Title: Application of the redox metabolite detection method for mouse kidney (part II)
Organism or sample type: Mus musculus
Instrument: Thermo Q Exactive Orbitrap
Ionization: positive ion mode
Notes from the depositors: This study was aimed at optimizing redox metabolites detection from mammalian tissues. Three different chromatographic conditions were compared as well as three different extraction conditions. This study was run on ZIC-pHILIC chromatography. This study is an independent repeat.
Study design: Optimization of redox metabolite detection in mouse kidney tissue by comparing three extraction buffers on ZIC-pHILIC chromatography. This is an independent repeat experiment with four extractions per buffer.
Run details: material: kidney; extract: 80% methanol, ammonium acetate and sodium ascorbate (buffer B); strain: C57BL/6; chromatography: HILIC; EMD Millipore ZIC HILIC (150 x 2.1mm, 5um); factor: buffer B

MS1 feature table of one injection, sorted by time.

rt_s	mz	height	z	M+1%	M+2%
422	273.048	6.0e4	-	-	-
422	170.102	5.6e4	-	-	-
422	395.097	5.3e4	-	-	-
422	342.170	4.3e4	-	-	-
422	189.149	4.3e4	-	-	-
422	786.600	3.6e4	-	-	-
422	199.069	3.6e4	-	-	-
423	185.165	8.1e4	-	-	-
423	129.102	7.5e4	-	-	-
423	162.050	7.3e4	-	-	-
423	202.043	6.7e4	-	-	-
423	270.217	6.5e4	-	-	-
423	96.068	5.7e4	-	-	-
423	123.097	5.1e4	-	-	-
423	211.180	4.3e4	-	-	-
423	109.076	4.3e4	-	-	-
423	198.124	4.1e4	-	-	-
425	192.074	2.1e5	-	-	-
425	269.034	7.4e4	-	-	-
425	126.055	4.5e4	-	-	-
425	482.405	4.4e4	-	-	-
425	221.074	4.3e4	-	-	-
426	171.090	2.7e5	-	-	-
426	267.038	1.9e5	-	-	-
426	177.051	1.8e5	-	-	-
426	77.091	1.7e5	-	-	-
426	176.092	1.3e5	-	-	-
426	222.043	1.3e5	-	-	-
426	240.109	1.2e5	-	-	-
426	261.108	1.0e5	-	-	-
426	332.171	8.6e4	-	-	-
426	217.118	7.7e4	-	-	-
426	216.123	7.0e4	-	-	-
426	145.024	6.8e4	-	-	-
426	262.091	6.2e4	-	-	-
426	214.082	4.2e4	-	-	-
426	81.045	4.1e4	-	-	-
426	107.070	3.9e4	-	-	-
426	318.154	3.8e4	-	-	-
426	121.101	3.7e4	-	-	-
